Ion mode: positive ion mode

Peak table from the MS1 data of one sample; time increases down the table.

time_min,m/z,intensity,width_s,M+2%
10.87,101.008,7.0e0,5,-
10.87,520.266,3.4e1,3,-
10.87,243.887,8.1e0,3,-
10.87,142.990,6.2e0,4,-
10.91,182.980,1.5e1,6,-
10.92,156.977,1.4e1,4,-
10.92,130.010,1.4e1,5,-
10.92,113.017,1.3e1,5,-
10.92,114.016,8.1e0,5,-
10.93,165.987,6.2e0,4,-
10.93,102.021,1.1e1,4,-
10.93,348.139,1.1e1,4,-
10.94,141.961,4.9e1,9,-
10.95,143.960,2.0e1,10,-
10.95,145.957,9.7e0,6,-
10.96,128.953,3.2e1,7,-
10.96,241.886,1.7e1,4,-
10.98,349.154,8.1e0,3,-
10.98,113.013,1.6e1,5,-
11.00,333.126,1.6e1,8,-
11.00,351.139,1.4e1,5,-
11.01,102.015,9.1e0,7,-
11.02,130.966,2.7e1,7,-
11.02,137.968,8.1e0,2,-
11.02,165.982,7.1e0,3,-
11.03,334.243,4.8e1,2,-
11.04,100.012,1.3e1,4,-
11.04,279.224,1.2e1,6,-
11.04,101.072,1.0e1,6,-
11.04,223.983,8.1e0,4,-
11.04,317.216,7.1e0,5,-
11.05,102.089,7.4e0,3,-
11.07,558.168,2.1e1,4,-
11.08,112.517,1.9e1,12,-
11.09,139.988,3.9e1,14,-
11.09,430.884,9.1e0,6,-
11.09,158.006,2.3e1,6,-
11.09,111.983,1.6e1,16,-
11.11,128.953,3.1e1,18,-
11.11,494.325,1.1e1,5,-
11.12,113.017,1.3e1,6,-
11.12,101.074,1.0e1,5,-
11.12,223.986,8.1e0,3,-
11.14,258.883,1.0e1,3,-
11.15,559.173,2.1e1,5,-
11.15,102.007,8.8e0,3,-
11.15,165.988,8.1e0,5,-
11.15,171.991,8.1e0,8,-
11.15,247.062,7.1e0,4,-
11.19,469.234,3.0e1,4,-
11.19,158.002,2.1e1,4,-
11.20,186.959,3.2e1,17,-
11.20,471.134,1.0e1,4,-
11.20,527.230,3.2e1,4,-
11.20,111.979,1.7e1,6,-
11.20,596.294,1.3e1,2,-
11.21,487.241,5.4e1,13,-
11.22,337.275,3.1e1,9,-
11.23,113.963,4.6e1,9,-
11.23,113.014,1.2e1,9,-
11.23,101.069,1.2e1,8,-
11.24,140.996,1.8e1,5,-
11.24,154.992,1.7e1,4,-
11.24,144.978,9.1e0,3,-
11.24,112.957,7.1e0,5,-
11.25,169.974,1.1e1,7,-
11.25,130.009,1.0e1,7,-
11.26,110.517,7.1e0,5,-
11.26,115.963,2.8e1,14,-
11.26,112.520,1.5e1,8,-
11.27,568.227,7.4e0,5,-
11.27,274.869,6.1e0,4,-
11.29,291.195,1.0e1,3,-
11.29,335.162,8.1e0,3,-
11.29,143.033,6.1e0,5,-
11.31,452.238,3.4e1,9,-
11.31,288.626,1.3e1,7,-
11.31,101.076,7.1e0,5,-
11.31,633.191,3.0e1,7,-
11.31,497.312,1.9e1,3,-
11.31,243.889,1.3e1,3,-
11.31,532.347,1.3e1,5,-
11.32,158.000,1.9e1,4,-
11.33,112.516,1.5e1,5,-
11.34,159.963,6.1e0,3,-
11.35,139.988,4.4e1,24,-
11.36,452.244,3.7e1,3,-
11.36,130.965,2.4e1,16,-
11.37,635.199,3.7e1,6,-
11.37,596.298,2.2e1,11,-
11.37,527.235,2.0e1,4,-
11.37,505.249,1.6e1,6,-
11.37,287.627,1.4e1,2,-
11.37,620.253,1.3e1,4,-
11.37,102.011,7.1e0,7,-
11.37,102.096,7.1e0,2,-
11.37,533.344,6.1e0,6,-
11.38,243.205,8.2e0,5,-
11.38,286.119,7.1e0,4,-
11.39,241.884,1.9e1,5,-
11.39,529.253,1.9e1,4,-
11.39,634.225,1.2e1,5,-
11.39,125.973,7.1e0,9,-
11.40,523.285,4.0e1,5,-
11.40,337.269,2.5e1,3,-
11.40,112.513,1.0e1,4,-
11.41,112.515,1.7e1,6,-
11.41,169.973,9.1e0,5,-
11.42,145.953,1.1e1,7,-
11.42,144.977,6.1e0,4,-
11.42,263.231,7.1e0,4,-
11.43,115.966,2.3e1,9,-
11.43,498.319,1.4e1,4,-
11.44,184.986,2.3e1,5,-
11.45,128.955,3.0e1,5,-
11.45,117.960,1.1e1,4,-
11.46,101.068,1.0e1,4,-
11.46,114.972,7.1e0,2,-
11.47,154.994,1.2e1,5,-
11.47,102.017,8.1e0,4,-
11.47,313.903,7.1e0,4,-
11.48,186.955,2.6e1,5,-
11.48,471.238,1.8e1,4,-
11.48,100.510,2.6e1,5,-
11.48,259.205,2.6e1,10,-
11.48,287.627,1.5e1,4,-
11.48,101.507,9.1e0,11,-
11.48,483.320,9.1e0,2,-
11.49,100.011,1.0e1,8,-
11.50,619.259,1.6e1,6,-
11.51,452.240,3.1e1,7,-
11.51,140.993,1.3e1,3,-
11.51,159.968,1.1e1,10,-
11.52,560.171,1.9e1,7,-
11.52,528.240,1.3e1,5,-
11.52,243.215,9.0e0,3,-
11.53,505.251,3.7e1,6,-
11.53,533.353,1.1e1,4,-
11.53,443.157,7.1e0,4,-
11.53,412.213,2.2e1,3,-
11.53,113.016,2.1e1,11,-
11.53,1024.586,8.8e0,4,-
11.54,560.376,5.2e1,7,-
11.54,569.221,1.8e1,7,-
11.54,112.517,1.5e1,4,-
11.55,527.236,2.9e1,4,-
11.55,241.196,1.1e1,5,-
11.55,1012.522,8.6e0,4,-
11.56,186.958,3.5e1,4,-
11.56,470.237,3.4e1,6,-
11.56,489.248,3.3e1,4,-
11.56,573.208,7.1e0,6,-
11.57,507.268,5.0e1,12,-
11.57,142.967,6.1e0,6,-
11.57,114.974,6.1e0,4,-
11.58,452.234,3.5e1,5,-
11.58,169.979,6.2e0,3,-
11.59,287.123,1.1e1,4,-
11.59,992.565,9.1e0,4,-
11.59,100.015,7.9e0,4,-
11.59,288.126,6.5e0,10,-
11.59,289.629,8.1e0,4,-
11.60,354.268,5.0e1,8,-
11.61,143.962,3.0e1,4,-
11.61,597.291,2.3e1,3,-
11.61,581.240,1.0e1,3,-
11.62,261.222,4.8e1,6,-
11.62,532.344,4.5e1,11,-
11.62,141.959,3.6e1,3,-
11.62,619.248,2.2e1,7,-
11.62,635.201,2.2e1,7,-
11.63,158.006,1.8e1,6,-
11.63,544.285,7.1e0,3,-
11.64,158.000,2.5e1,3,-
11.64,111.981,1.6e1,11,-
11.64,223.990,1.1e1,5,-
11.65,637.201,1.4e1,3,-
11.65,100.011,7.1e0,2,-
11.66,580.287,2.6e1,7,-
11.66,112.519,1.6e1,7,-
11.66,114.972,7.1e0,3,-
11.70,182.972,2.2e1,5,-
11.70,333.239,8.9e0,3,-
11.70,140.956,8.6e0,4,-
11.71,101.070,9.8e0,4,-
11.73,337.277,5.1e1,6,-
11.73,280.234,2.1e1,11,-
11.73,111.984,1.5e1,5,-
11.74,110.519,7.1e0,5,-
11.75,597.301,2.9e1,3,-
11.75,130.969,2.0e1,3,-
11.75,154.959,7.1e0,3,-
11.77,101.069,1.2e1,7,-
11.77,125.967,1.0e1,6,-
11.78,523.290,1.5e1,6,-
11.78,598.300,9.1e0,4,-
11.79,128.954,2.0e1,3,-
11.79,223.982,1.4e1,4,-
11.80,171.995,8.1e0,5,-
11.81,157.996,2.2e1,4,-
11.82,130.966,1.9e1,6,-
11.83,143.962,4.1e1,16,-
11.84,113.015,2.2e1,10,-
11.84,144.987,8.1e0,4,-
11.84,101.506,8.1e0,5,-
11.85,158.965,4.5e1,8,-
11.85,522.281,4.2e1,6,-
11.85,100.958,8.1e0,5,-
11.86,139.987,4.6e1,14,-
11.86,113.962,3.5e1,5,-
11.86,112.519,1.8e1,14,-
11.86,117.965,1.5e1,2,-
11.86,156.990,1.5e1,4,-
11.86,490.265,1.3e1,3,-
11.86,182.186,6.1e0,3,-
11.87,471.241,1.7e1,5,-
11.87,100.012,1.2e1,9,-
11.87,542.426,1.0e1,5,-
11.88,241.889,1.8e1,4,-
11.90,141.002,2.1e1,6,-
11.91,140.995,2.2e1,15,-
11.91,489.257,4.7e1,10,-
11.91,141.958,4.2e1,5,-
11.91,184.984,3.4e1,11,-
11.91,112.515,1.7e1,8,-
11.91,748.522,8.1e0,4,-
11.91,161.971,7.1e0,8,-
11.92,159.969,1.1e1,4,-
11.93,101.075,9.1e0,7,-
11.95,113.966,3.9e1,13,-
11.96,115.965,2.9e1,26,-
11.96,322.294,1.4e1,6,-
11.96,145.956,1.4e1,5,-
11.96,472.253,6.6e0,3,-
11.97,111.520,3.5e1,28,-
11.97,111.979,1.3e1,8,-
11.97,125.972,7.6e0,4,-
11.97,446.335,6.2e0,4,-
11.97,577.395,1.0e1,4,-
11.98,243.883,1.2e1,5,-
11.98,143.002,8.1e0,4,-
11.99,498.397,1.8e1,5,-
11.99,114.018,6.1e0,6,-
12.00,528.402,3.7e1,3,-
12.00,555.412,9.1e0,4,-
12.02,113.964,4.2e1,18,-
12.02,128.953,2.7e1,13,-
12.02,446.320,1.4e1,5,-
12.02,117.961,1.1e1,4,-
12.02,113.017,2.6e1,10,-
12.02,158.003,2.5e1,3,-
12.02,397.340,1.5e1,5,-
12.02,512.398,1.2e1,6,-
12.04,241.888,1.8e1,4,-
12.04,165.985,1.4e1,4,-
12.05,313.238,3.7e1,6,-
12.05,184.989,3.2e1,3,-
12.05,140.990,2.5e1,6,-
12.05,144.986,6.1e0,4,-
12.06,156.994,1.2e1,4,-
12.06,142.985,1.0e1,4,-
12.07,445.309,5.0e1,9,-
12.07,423.332,3.9e1,6,-
12.07,128.950,2.3e1,8,-
12.07,153.952,8.1e0,3,-
12.08,410.351,4.7e1,4,-
12.08,485.388,2.2e1,7,-
12.08,130.966,1.7e1,4,-
12.08,394.342,1.7e1,3,-
12.08,125.973,1.0e1,6,-
12.08,489.336,2.4e1,2,-
12.08,512.411,2.1e1,4,-
12.08,467.358,1.6e1,5,-
12.09,182.966,3.1e1,3,-
12.09,393.322,1.7e1,5,-
12.09,101.008,8.1e0,10,-
12.09,499.396,8.1e0,4,-
12.10,366.324,5.3e1,10,-
12.10,396.331,5.0e1,12,-
12.10,381.331,2.7e1,5,-
12.10,115.966,2.6e1,12,-
12.10,469.394,1.1e1,5,-
12.11,169.982,1.4e1,4,-
12.11,411.344,1.3e1,8,-
12.12,468.384,3.6e1,10,-
12.12,415.306,2.4e1,11,-
12.14,402.292,2.4e1,4,-
12.14,598.278,6.5e0,4,-
12.15,165.981,1.7e1,5,-
12.18,158.000,2.0e1,7,-
12.18,350.324,1.8e1,3,-
12.18,117.960,1.4e1,6,-
12.19,111.980,1.5e1,4,-
12.20,597.295,1.8e1,6,-
12.21,140.996,2.0e1,3,-
12.21,223.989,1.7e1,3,-
12.22,156.990,1.2e1,5,-
12.23,579.290,3.4e1,12,-
12.23,327.262,1.1e1,6,-
12.23,114.966,6.1e0,2,-
12.24,277.177,3.9e1,5,-
12.24,598.287,1.2e1,5,-
12.24,518.323,1.1e1,3,-
12.24,115.964,3.5e1,15,-
12.24,144.982,1.3e1,3,-
12.24,313.908,9.1e0,4,-
12.24,178.991,8.1e0,4,-
12.25,415.291,1.8e1,6,-
12.25,165.987,1.8e1,13,-
12.25,243.881,1.3e1,4,-
12.25,102.023,6.1e0,5,-
12.26,424.353,1.0e1,6,-
12.26,100.963,6.1e0,5,-
12.27,128.953,2.6e1,5,-
12.27,112.517,2.3e1,19,-
12.27,130.965,1.9e1,7,-
12.27,101.509,8.1e0,6,-
12.27,480.303,6.1e0,4,-
12.28,284.911,6.3e0,3,-
12.30,241.884,2.2e1,5,-
12.30,169.980,7.3e0,4,-
12.30,556.453,7.1e0,2,-
12.30,141.991,2.7e1,5,-
12.30,137.961,1.4e1,5,-
12.31,143.961,3.7e1,11,-
12.32,101.070,1.3e1,2,-
12.32,139.020,1.0e1,3,-
12.33,141.959,4.5e1,5,-
12.33,140.999,1.8e1,4,-
12.33,410.347,1.2e1,4,-
12.35,110.018,3.5e1,63,-
12.35,140.958,1.4e1,4,-
12.38,241.887,2.8e1,9,-
12.38,117.959,1.2e1,7,-
12.40,158.966,4.8e1,5,-
12.40,154.965,1.8e1,3,-
12.41,142.996,1.1e1,5,-
12.41,223.990,1.5e1,5,-
12.41,154.998,9.7e0,7,-
12.41,101.506,9.4e0,3,-
12.41,313.909,8.1e0,5,-
12.45,144.980,1.3e1,7,-
12.46,184.988,3.8e1,10,-
12.46,138.978,9.0e0,5,-
12.46,371.281,9.1e0,3,-
12.47,114.015,9.2e0,5,-
12.49,128.947,1.9e1,3,-
12.50,337.270,8.1e0,5,-
12.51,158.964,4.8e1,6,-
12.51,112.518,2.0e1,4,-
12.51,165.985,1.7e1,6,-
12.51,245.881,1.1e1,3,-
12.52,143.961,4.2e1,10,-
12.53,480.295,1.1e1,4,-
12.53,114.018,8.8e0,4,-
12.54,113.966,3.8e1,22,-
12.54,154.965,1.2e1,5,-
12.55,113.015,2.7e1,42,-
12.55,101.073,1.8e1,4,-
12.55,517.371,1.1e1,5,-
12.56,142.990,1.6e1,12,-
12.56,513.411,8.1e0,4,-
12.57,184.987,4.2e1,6,-
12.57,178.994,1.2e1,5,-
12.57,101.508,8.1e0,8,-
12.57,141.958,4.0e1,15,-
12.57,138.977,1.1e1,5,-
12.57,117.961,1.1e1,5,-
12.57,182.191,8.1e0,4,-
12.57,103.955,7.1e0,5,-
12.57,102.513,6.1e0,4,-
12.58,512.412,1.9e1,6,-
12.58,274.848,7.1e0,4,-
12.59,149.024,2.5e1,12,-
12.59,473.339,1.8e1,4,-
12.60,100.010,1.7e1,5,-
12.63,140.994,2.8e1,9,-
12.63,137.965,1.2e1,5,-
12.63,130.008,1.1e1,9,-
12.63,169.973,1.0e1,5,-
12.63,146.978,6.1e0,4,-
12.63,101.074,1.4e1,3,-
12.63,245.882,1.0e1,3,-
12.63,279.164,8.1e0,6,-
12.63,101.008,8.1e0,6,-
12.64,468.391,1.9e1,8,-
12.64,141.994,1.9e1,5,-
12.65,154.992,2.1e1,4,-
12.65,284.909,8.1e0,4,-
12.65,256.915,7.1e0,4,-
12.66,158.002,1.9e1,6,-
12.67,111.521,3.8e1,6,-
12.67,113.012,2.5e1,4,-
12.68,115.964,2.8e1,16,-
12.68,556.415,7.2e0,6,-
12.70,407.328,1.5e1,3,-
12.71,100.015,1.2e1,5,-
12.72,141.960,5.2e1,3,-
12.72,473.342,2.5e1,5,-
12.72,128.955,1.5e1,6,-
